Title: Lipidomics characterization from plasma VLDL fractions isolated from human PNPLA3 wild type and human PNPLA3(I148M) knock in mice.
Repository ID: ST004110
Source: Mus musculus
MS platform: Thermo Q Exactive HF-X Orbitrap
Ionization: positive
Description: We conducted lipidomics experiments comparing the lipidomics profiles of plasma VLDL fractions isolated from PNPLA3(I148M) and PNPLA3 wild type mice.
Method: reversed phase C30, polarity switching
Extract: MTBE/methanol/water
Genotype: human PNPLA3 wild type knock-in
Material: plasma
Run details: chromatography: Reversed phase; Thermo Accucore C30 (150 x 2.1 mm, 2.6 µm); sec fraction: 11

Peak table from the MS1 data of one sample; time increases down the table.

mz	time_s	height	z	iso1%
293.1968	1092	1.1e5	-	-
301.1263	1092	1.0e5	-	-
703.5407	1092	1.0e5	-	-
592.5677	1093	1.7e5	-	-
240.1531	1093	1.6e5	-	-
437.1936	1095	1.6e5	-	-
264.1812	1095	1.3e5	-	-
204.1240	1095	1.3e5	-	-
360.3238	1095	1.3e5	-	-
248.1869	1096	1.5e5	-	-
216.1596	1096	1.4e5	-	-
430.3644	1096	1.1e5	-	-
295.2244	1097	1.5e5	-	-
815.7029	1098	1.7e5	1	68
339.2139	1098	1.4e5	-	-
679.6354	1098	1.3e5	-	-
315.1228	1098	1.2e5	-	-
274.2015	1098	1.2e5	-	-
217.1198	1098	1.1e5	-	-
243.0195	1099	1.3e5	-	-
510.4028	1099	1.2e5	-	-
369.3502	1099	1.2e5	-	-
228.1457	1099	1.1e5	-	-
732.8335	1099	1.1e5	-	-
661.6613	1099	1.4e5	-	-
229.1914	1099	1.1e5	-	-
270.1560	1100	1.3e5	-	-
409.1985	1100	1.2e5	-	-
320.2560	1100	1.2e5	-	-
761.6721	1101	2.0e5	-	-
278.1601	1101	1.3e5	-	-
201.1235	1101	1.2e5	-	-
278.2688	1101	1.2e5	-	-
483.2722	1101	1.1e5	-	-
311.1447	1101	1.1e5	-	-
277.0694	1102	2.0e5	-	-
606.6022	1102	1.5e5	-	-
297.2035	1102	1.3e5	-	-
282.1176	1104	1.3e5	-	-
321.2643	1104	1.2e5	-	-
341.1118	1104	9.9e4	-	-
536.5233	1105	1.9e5	-	-
384.3474	1105	1.7e5	-	-
513.4198	1105	1.6e5	-	-
338.2174	1105	1.6e5	-	-
266.1476	1105	1.5e5	-	-
207.1493	1105	1.4e5	-	-
637.6250	1105	1.4e5	-	-
293.1722	1105	1.3e5	-	-
341.1571	1106	1.3e5	-	-
240.1900	1106	1.3e5	-	-
220.9347	1106	1.3e5	-	-
668.6187	1106	1.2e5	-	-
550.5388	1106	1.0e5	-	-
1026.9311	1107	3.2e5	1	87
1052.9486	1107	2.0e5	1	76
257.1360	1107	1.8e5	-	-
634.6332	1107	1.2e5	-	-
286.2377	1107	1.1e5	-	-
240.1809	1107	1.1e5	-	-
1011.9185	1108	2.3e5	1	80
1025.9336	1108	1.4e5	-	-
305.1573	1108	1.1e5	-	-
224.9657	1109	1.4e5	-	-
315.1224	1109	1.2e5	-	-
517.5099	1109	1.2e5	-	-
354.2853	1109	1.1e5	-	-
320.2560	1110	1.1e5	-	-
432.2384	1110	1.1e5	-	-
313.2350	1111	1.3e5	-	-
409.3720	1112	1.3e5	-	-
1199.3551	1113	3.4e5	-	-
1155.3279	1113	3.1e5	1	110
665.5997	1113	1.8e5	-	-
373.1834	1113	1.6e5	-	-
261.1963	1113	1.4e5	-	-
261.2425	1113	1.3e5	-	-
692.6155	1113	1.3e5	-	-
251.1254	1113	1.3e5	-	-
225.1606	1113	1.1e5	-	-
1181.3441	1114	3.1e5	1	106
1196.3592	1114	2.0e5	1	99
265.1325	1114	1.4e5	-	-
279.1577	1114	1.4e5	-	-
281.2336	1114	1.3e5	-	-
751.6330	1114	1.3e5	-	-
430.3645	1114	1.3e5	-	-
667.6631	1114	1.1e5	-	-
272.1857	1115	1.5e5	-	-
365.1925	1115	1.4e5	-	-
409.2550	1115	1.4e5	-	-
283.0705	1115	1.3e5	-	-
735.6381	1115	1.3e5	-	-
212.1758	1115	1.3e5	-	-
335.2191	1116	1.6e5	-	-
476.3070	1116	1.3e5	-	-
207.1242	1116	3.6e5	-	-
211.1441	1116	1.2e5	-	-
258.1563	1116	1.2e5	-	-
216.1595	1116	1.1e5	-	-
1017.8937	1117	1.6e5	-	-
381.3406	1117	1.3e5	-	-
995.9123	1117	1.3e5	-	-
341.1570	1117	1.1e5	-	-
679.6356	1118	1.6e5	-	-
535.5026	1118	1.4e5	-	-
249.1464	1118	1.3e5	-	-
210.1700	1118	1.2e5	-	-
341.1119	1119	1.3e5	-	-
740.7015	1119	1.3e5	-	-
228.1458	1119	1.2e5	-	-
273.1312	1119	1.1e5	-	-
634.6334	1120	1.4e5	-	-
801.4952	1120	1.4e5	-	-
766.7174	1120	1.2e5	-	-
215.1390	1120	1.1e5	-	-
307.1881	1120	1.1e5	-	-
230.2479	1121	1.6e5	-	-
415.3033	1122	2.9e5	-	-
224.9638	1122	1.3e5	-	-
282.1917	1122	1.3e5	-	-
243.0194	1122	1.3e5	-	-
210.0851	1122	1.2e5	-	-
213.1097	1123	3.9e5	-	-
378.3210	1123	1.6e5	-	-
429.3190	1123	1.4e5	-	-
207.1493	1123	1.3e5	-	-
333.2398	1123	1.3e5	-	-
407.3350	1123	1.2e5	-	-
293.1971	1123	1.0e5	-	-
297.2034	1123	1.6e5	-	-
293.2087	1123	1.5e5	-	-
294.2278	1123	1.3e5	-	-
286.2376	1123	1.2e5	-	-
743.6778	1123	1.1e5	-	-
221.1013	1124	1.7e5	-	-
647.5596	1125	1.4e5	-	-
740.5788	1125	1.3e5	-	-
224.1501	1126	1.8e5	-	-
338.1079	1126	1.5e5	-	-
360.3238	1126	1.4e5	-	-
235.1915	1126	1.3e5	-	-
267.1931	1126	1.1e5	-	-
337.1606	1127	1.4e5	-	-
335.9783	1127	1.4e5	-	-
637.6252	1127	1.4e5	-	-
341.2299	1127	1.3e5	-	-
321.2644	1127	1.2e5	-	-
499.4042	1127	1.2e5	-	-
278.1602	1127	1.1e5	-	-
510.4032	1128	1.3e5	-	-
381.3405	1128	1.2e5	-	-
466.3753	1128	1.2e5	-	-
204.1239	1128	1.1e5	-	-
257.1144	1128	1.0e5	-	-
279.1577	1129	1.4e5	-	-
353.1933	1129	1.3e5	-	-
264.1811	1129	1.3e5	-	-
216.1458	1129	1.2e5	-	-
801.4949	1129	1.0e5	-	-
392.2881	1130	1.5e5	-	-
201.1235	1130	1.4e5	-	-
706.5943	1130	1.1e5	-	-
240.1810	1130	1.0e5	-	-
311.1447	1130	1.4e5	-	-
258.1562	1130	1.4e5	-	-
785.6886	1130	1.3e5	-	-
349.2345	1130	1.0e5	-	-
302.2338	1131	1.4e5	-	-
339.2141	1131	1.3e5	-	-
457.2774	1132	2.3e5	-	-
751.6328	1132	1.6e5	-	-
233.1536	1132	1.3e5	-	-
210.1602	1133	1.8e5	-	-
218.1081	1133	1.6e5	-	-
531.5255	1134	1.7e5	-	-
251.1255	1134	1.3e5	-	-
281.1598	1134	1.2e5	-	-
605.6001	1135	3.1e5	1	49
210.0986	1135	1.2e5	-	-
378.3209	1136	1.2e5	-	-
564.5356	1136	1.2e5	-	-
270.1559	1136	1.2e5	-	-
659.5142	1137	1.5e5	-	-
306.0313	1137	1.2e5	-	-
212.1757	1137	1.2e5	-	-
216.1457	1137	1.1e5	-	-
293.1722	1137	1.5e5	-	-
223.0701	1137	1.4e5	-	-
228.1457	1137	1.3e5	-	-
419.3154	1137	1.3e5	-	-
341.1117	1137	1.2e5	-	-
337.1380	1137	1.0e5	-	-
429.3188	1138	1.4e5	-	-
343.1538	1138	1.4e5	-	-
740.5786	1138	1.3e5	-	-
369.3503	1139	1.5e5	-	-
259.1519	1139	1.2e5	-	-
510.4029	1139	1.1e5	-	-
327.2018	1139	1.1e5	-	-
